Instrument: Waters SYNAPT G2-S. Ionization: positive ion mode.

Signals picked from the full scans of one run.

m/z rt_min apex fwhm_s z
286.137 6.98 5.8e2 13 -
738.379 6.98 4.5e2 14 1
156.102 6.99 1.5e3 9 -
272.042 6.99 6.3e2 7 -
279.096 6.99 4.6e2 12 -
758.218 6.99 4.3e2 6 -
393.168 7.02 1.3e3 6 -
702.264 7.02 6.2e2 16 1
314.123 7.02 5.7e2 7 -
286.149 7.02 4.6e2 6 -
262.128 7.04 1.5e3 7 -
282.152 7.04 1.2e3 10 -
216.086 7.04 7.0e2 15 -
644.232 7.04 6.8e2 8 -
267.602 7.04 6.0e2 7 -
267.693 7.04 5.1e2 14 -
360.204 7.04 4.5e2 10 -
166.123 7.04 4.5e2 10 -
317.177 7.04 4.3e2 10 -
723.192 7.04 4.3e2 16 1
442.097 7.06 1.2e3 6 -
234.097 7.06 1.0e3 26 -
313.051 7.06 1.0e3 7 -
644.238 7.06 6.0e2 16 1
267.715 7.06 5.6e2 8 -
738.369 7.06 4.2e2 5 -
685.237 7.07 1.5e3 10 1
302.159 7.07 1.2e3 6 -
204.086 7.07 6.5e2 32 -
267.109 7.07 6.2e2 13 -
192.032 7.07 6.1e2 7 -
326.121 7.07 5.7e2 6 -
667.229 7.07 5.4e2 9 -
267.741 7.07 5.3e2 7 -
686.238 7.07 4.2e2 17 -
370.071 7.07 4.2e2 4 -
353.133 7.09 2.0e3 15 1
154.086 7.09 1.2e3 19 -
336.106 7.09 7.3e2 15 -
684.204 7.09 7.1e2 11 -
267.646 7.09 6.7e2 18 -
160.076 7.09 5.9e2 15 -
267.567 7.09 5.8e2 10 -
177.102 7.09 5.3e2 9 -
289.114 7.09 5.1e2 7 -
305.089 7.09 4.8e2 9 -
179.118 7.11 1.2e3 6 -
174.076 7.11 9.2e2 9 -
267.634 7.11 9.1e2 8 -
180.101 7.11 8.1e2 8 -
128.107 7.11 7.0e2 9 -
208.027 7.11 6.9e2 7 -
190.017 7.11 6.4e2 5 -
267.681 7.11 6.1e2 20 -
267.733 7.11 5.2e2 8 -
249.122 7.12 2.2e3 19 1
812.440 7.12 1.8e3 6 1
626.312 7.12 1.8e3 8 1
304.150 7.12 1.2e3 18 1
267.702 7.12 8.7e2 8 -
185.055 7.12 8.1e2 5 -
267.621 7.12 7.8e2 8 -
267.675 7.12 6.6e2 20 -
168.029 7.12 6.0e2 8 -
267.546 7.12 5.6e2 5 -
267.447 7.12 4.8e2 7 -
110.096 7.12 4.6e2 18 -
267.766 7.12 4.5e2 7 -
267.477 7.12 4.1e2 11 -
456.205 7.14 5.6e2 15 -
240.134 7.14 5.0e2 12 -
256.117 7.16 1.1e3 10 -
327.156 7.16 7.7e2 5 -
265.084 7.18 4.9e2 7 -
272.113 7.18 4.9e2 5 -
210.111 7.18 4.6e2 8 -
203.102 7.18 4.3e2 11 -
238.108 7.18 4.1e2 12 -
361.171 7.19 2.1e3 18 -
357.165 7.19 1.2e3 5 -
276.118 7.19 1.1e3 6 -
384.185 7.19 5.8e2 6 1
340.187 7.19 4.6e2 8 -
244.129 7.19 4.5e2 13 -
275.159 7.21 1.3e3 6 -
336.166 7.21 6.0e2 8 -
138.055 7.21 5.9e2 10 -
114.066 7.21 5.4e2 6 -
596.305 7.21 4.7e2 10 1
383.203 7.21 4.4e2 9 -
296.160 7.23 1.9e3 9 -
340.062 7.23 1.5e3 7 -
380.154 7.23 1.0e3 8 -
268.117 7.23 8.9e2 5 -
260.123 7.23 8.1e2 8 -
247.128 7.23 7.1e2 8 -
283.128 7.23 6.8e2 20 -
212.091 7.23 6.7e2 33 -
585.287 7.23 5.6e2 19 1
294.098 7.23 4.9e2 16 -
313.051 7.24 1.5e3 7 -
174.040 7.24 1.3e3 8 -
456.151 7.24 1.3e3 10 -
295.128 7.24 8.4e2 6 -
116.070 7.24 7.4e2 11 -
474.161 7.24 6.8e2 11 1
585.281 7.24 6.2e2 9 1
241.030 7.24 5.3e2 13 -
251.102 7.24 5.3e2 12 -
118.086 7.24 5.1e2 9 -
276.107 7.24 5.0e2 9 -
153.999 7.24 4.7e2 7 -
362.174 7.24 4.4e2 19 -
341.134 7.24 4.3e2 6 -
360.201 7.26 1.3e3 15 -
317.170 7.26 6.1e2 8 -
286.054 7.26 5.6e2 6 -
262.103 7.29 1.2e3 5 -
386.164 7.29 7.6e2 12 -
260.149 7.29 7.6e2 5 -
156.065 7.29 6.7e2 20 -
238.068 7.29 5.0e2 7 -
320.144 7.29 4.2e2 10 -
158.080 7.29 4.1e2 20 -
218.113 7.31 1.9e3 6 -
136.075 7.31 6.3e2 6 -
259.140 7.31 6.2e2 7 -
143.070 7.31 5.7e2 11 -
304.139 7.31 5.7e2 7 -
165.054 7.31 5.5e2 7 -
322.149 7.31 4.8e2 14 -
244.048 7.31 4.8e2 16 -
152.071 7.31 4.2e2 12 -
362.216 7.32 1.5e3 7 -
184.097 7.32 9.1e2 7 -
168.066 7.32 7.1e2 8 -
368.154 7.32 6.9e2 19 -
224.091 7.32 5.3e2 14 -
370.150 7.32 5.0e2 8 -
329.140 7.32 4.8e2 17 -
227.091 7.34 2.0e3 5 -
101.059 7.34 1.5e3 9 -
302.159 7.34 1.2e3 9 -
379.148 7.34 6.0e2 9 -
245.101 7.34 6.0e2 7 -
301.137 7.34 5.9e2 11 -
224.102 7.34 5.8e2 13 -
497.168 7.34 4.5e2 8 -
125.059 7.34 4.4e2 16 -
241.129 7.36 1.1e3 8 -
190.107 7.38 1.6e3 10 1
211.056 7.38 6.2e2 5 -
269.149 7.38 4.3e2 7 -
357.179 7.38 4.1e2 7 -
340.063 7.39 1.4e3 5 -
291.154 7.39 1.1e3 8 1
420.031 7.39 9.1e2 6 -
216.098 7.39 7.7e2 4 -
486.192 7.39 6.7e2 6 1
215.138 7.39 4.8e2 6 -
262.049 7.39 4.7e2 6 -
724.336 7.39 4.6e2 8 -
242.065 7.39 4.3e2 16 -
261.144 7.41 2.0e3 6 1
404.059 7.41 1.0e3 10 -
258.145 7.41 6.8e2 17 -
160.039 7.41 6.2e2 5 -
188.034 7.41 6.1e2 4 -
162.022 7.43 1.5e3 6 -
316.051 7.43 8.8e2 17 -
164.038 7.43 7.6e2 6 -
201.065 7.43 7.0e2 5 -
297.111 7.43 6.9e2 8 -
384.082 7.43 6.9e2 6 -
356.182 7.43 6.0e2 13 -
222.096 7.43 5.1e2 20 -
187.108 7.43 4.7e2 8 -
141.055 7.43 4.6e2 7 -
243.133 7.43 4.3e2 7 -
315.154 7.43 4.2e2 8 -
366.063 7.44 1.9e3 8 1
297.106 7.44 9.3e2 6 -
237.036 7.44 7.9e2 8 -
370.058 7.44 7.6e2 11 -
256.116 7.44 5.1e2 6 -
512.213 7.44 4.1e2 11 -
132.065 7.46 2.1e3 33 -
204.123 7.46 1.1e3 5 -
361.087 7.46 1.0e3 5 -
170.081 7.46 1.0e3 18 -
424.180 7.46 6.9e2 11 -
198.076 7.46 6.2e2 23 -
277.103 7.46 5.1e2 25 -
317.093 7.46 4.8e2 4 -
233.112 7.46 4.7e2 6 -
253.118 7.46 4.6e2 11 -
271.128 7.48 1.5e3 8 -
306.153 7.48 1.3e3 25 -
327.094 7.48 1.2e3 7 -
184.097 7.48 1.1e3 6 -
289.139 7.48 1.0e3 4 -
238.069 7.48 1.0e3 5 -
290.134 7.48 6.9e2 23 -
145.049 7.48 6.2e2 9 -
242.015 7.48 6.0e2 9 -
393.100 7.48 4.1e2 7 -
496.163 7.50 1.7e3 7 -
304.140 7.50 8.9e2 8 -
260.149 7.50 6.0e2 5 -
321.081 7.50 4.5e2 6 -
268.079 7.51 7.5e2 7 -
226.120 7.51 4.1e2 12 -
422.193 7.53 1.2e3 9 1
144.065 7.56 1.7e3 6 -
290.086 7.56 1.4e3 17 -
142.050 7.56 1.2e3 7 -
178.050 7.56 1.1e3 5 -
404.055 7.56 9.9e2 8 -
226.068 7.56 8.1e2 10 -
437.237 7.56 7.6e2 9 -
201.065 7.56 6.7e2 5 -
796.404 7.56 6.3e2 5 -
299.110 7.56 5.9e2 27 -
252.020 7.56 5.4e2 7 -
340.009 7.56 5.2e2 6 -
346.186 7.56 4.8e2 7 -
133.068 7.56 4.6e2 7 -
202.070 7.56 4.6e2 10 -
305.076 7.58 2.0e3 6 1
288.144 7.58 1.2e3 21 -
360.128 7.58 1.2e3 5 -
302.159 7.58 1.0e3 6 -
486.196 7.58 9.6e2 6 1
274.058 7.58 8.6e2 9 -
347.155 7.58 4.8e2 8 -
724.338 7.58 4.6e2 12 -
569.273 7.58 4.6e2 24 -
511.249 7.59 8.8e2 15 1
265.085 7.59 7.1e2 10 -
288.081 7.59 5.0e2 8 -
176.092 7.61 1.9e3 6 -
116.070 7.61 1.3e3 47 -
168.102 7.61 1.2e3 7 -
344.133 7.63 1.3e3 15 1
151.075 7.63 1.2e3 6 -
256.093 7.63 8.5e2 4 -
212.102 7.63 6.3e2 6 -
312.155 7.63 5.3e2 16 -
248.093 7.63 5.1e2 9 -
194.045 7.63 5.0e2 22 -
140.070 7.63 4.5e2 9 -
255.064 7.64 2.2e3 5 -
211.071 7.64 1.5e3 25 1
259.092 7.64 1.5e3 33 -
300.154 7.64 9.8e2 7 -
231.068 7.64 8.7e2 5 -
255.083 7.64 7.4e2 10 -
227.101 7.64 5.9e2 21 -
207.065 7.64 5.3e2 4 -
295.128 7.64 4.9e2 8 -
288.084 7.64 4.2e2 18 -
332.170 7.66 1.6e3 9 -
126.022 7.66 8.0e2 15 -
179.070 7.66 7.4e2 8 -
238.038 7.66 7.2e2 6 -
270.096 7.66 4.8e2 9 -
270.100 7.68 7.4e2 12 -
259.137 7.68 5.3e2 9 -
333.166 7.70 7.7e2 17 -
171.076 7.70 7.4e2 31 -
324.033 7.70 5.8e2 4 -
129.066 7.70 5.1e2 7 -
204.032 7.71 6.7e2 7 -
330.117 7.71 4.6e2 13 -
603.100 7.71 4.3e2 4 -
155.081 7.73 1.2e3 22 -
278.148 7.73 6.7e2 5 -
598.279 7.73 6.5e2 7 -
365.062 7.73 6.1e2 6 -
354.128 7.73 4.2e2 9 -
301.150 7.73 4.1e2 11 -
437.239 7.75 1.5e3 5 -
360.128 7.75 1.3e3 4 -
413.238 7.75 1.2e3 6 -
288.144 7.75 1.1e3 4 -
568.271 7.75 1.0e3 22 -
302.135 7.75 9.8e2 21 -
195.043 7.75 6.7e2 5 -
231.084 7.75 6.1e2 5 -
111.044 7.75 4.5e2 5 -
378.115 7.75 4.1e2 25 -
213.076 7.76 1.4e3 5 -
148.060 7.76 6.7e2 13 -
292.102 7.76 6.3e2 12 -
335.187 7.76 4.9e2 4 -
436.192 7.76 4.3e2 9 -
129.054 7.76 4.1e2 7 -
268.135 7.78 1.0e3 21 -
247.128 7.78 4.2e2 10 -
384.150 7.80 1.6e3 7 1
319.162 7.80 1.3e3 9 -
408.178 7.80 6.6e2 8 1
447.092 7.80 6.0e2 8 -
295.107 7.80 5.1e2 15 -
231.097 7.83 2.3e3 24 1
192.102 7.83 1.6e3 8 -
196.060 7.83 1.5e3 24 1
361.365 7.83 8.9e2 56 -
284.331 7.83 8.5e2 50 -
440.212 7.83 8.5e2 26 -
258.097 7.83 8.5e2 8 -
295.128 7.83 6.3e2 8 -
276.108 7.83 5.7e2 6 -
343.121 7.83 5.6e2 7 -
271.059 7.83 5.5e2 6 -
179.069 7.84 1.1e3 6 -
213.086 7.84 9.2e2 19 -
280.139 7.84 5.0e2 17 -
197.080 7.84 4.7e2 5 -
401.119 7.84 4.5e2 8 -
313.138 7.86 1.2e3 8 -
317.169 7.86 1.2e3 6 1
439.140 7.86 8.4e2 11 1
332.169 7.86 8.2e2 4 -
281.111 7.86 7.6e2 9 -
129.066 7.86 6.2e2 8 -
279.093 7.86 5.5e2 25 -
111.055 7.86 4.6e2 7 -
455.115 7.88 1.3e3 8 -
786.356 7.88 5.4e2 4 -
472.107 7.88 4.3e2 17 -
542.254 7.90 7.7e2 11 1
281.114 7.90 7.4e2 9 -
180.102 7.90 5.7e2 10 -
255.105 7.90 5.1e2 20 -
451.127 7.90 4.9e2 8 -
528.160 7.90 4.6e2 16 -
210.087 7.91 2.0e3 10 -
199.059 7.91 1.9e3 5 -
126.055 7.91 1.8e3 75 -
217.070 7.91 1.3e3 5 1
156.077 7.91 1.2e3 16 -
204.134 7.91 5.8e2 12 -
164.081 7.91 5.5e2 7 -
241.116 7.91 4.6e2 14 -
288.073 7.91 4.4e2 11 -
203.054 7.91 4.4e2 10 -
103.039 7.91 4.3e2 11 -
110.071 7.93 1.6e3 9 -
163.060 7.93 9.3e2 15 -
252.053 7.93 9.2e2 19 -
310.175 7.93 7.6e2 31 -
244.140 7.93 6.9e2 17 -
321.080 7.93 6.2e2 12 -
181.108 7.93 6.0e2 6 -
272.113 7.93 5.8e2 7 -
379.083 7.93 4.8e2 6 -
241.082 7.93 4.4e2 15 -
141.102 7.93 4.2e2 8 -
343.120 7.95 6.4e2 11 -
304.157 7.95 5.9e2 6 -
323.127 7.95 5.0e2 15 -
491.078 7.95 4.9e2 13 -
503.079 7.95 4.2e2 8 -
384.150 7.96 2.0e3 4 -
325.112 7.96 1.8e3 15 1
543.129 7.96 1.4e3 11 1
482.148 7.96 1.1e3 5 1
127.039 7.96 1.0e3 15 -
303.071 7.96 5.5e2 10 -
289.090 7.96 5.2e2 13 -
258.145 7.96 4.4e2 7 -
522.199 7.96 4.4e2 9 -
527.155 7.98 1.8e3 15 -
311.124 7.98 1.3e3 5 -
134.045 7.98 7.8e2 7 -
473.174 8.00 2.2e3 8 1
347.071 8.00 1.5e3 8 -
329.061 8.00 7.6e2 9 -
237.134 8.00 6.3e2 6 -
771.364 8.00 5.4e2 4 -
285.070 8.00 4.1e2 8 -
160.060 8.02 2.1e3 7 -
223.119 8.02 1.6e3 4 -
351.175 8.02 1.2e3 21 -
410.165 8.02 1.0e3 16 -
430.169 8.02 9.3e2 5 -
376.195 8.02 8.4e2 5 -
298.121 8.02 8.1e2 13 -
432.115 8.03 1.7e3 16 1
450.126 8.03 1.6e3 19 -
195.113 8.03 9.6e2 7 -
256.092 8.03 7.2e2 7 -
271.066 8.03 6.0e2 12 -
218.102 8.03 5.8e2 5 -
488.082 8.03 4.7e2 18 -
149.059 8.03 4.4e2 8 -
114.066 8.05 9.6e2 16 -
343.063 8.05 7.8e2 7 -
140.034 8.05 6.8e2 3 -
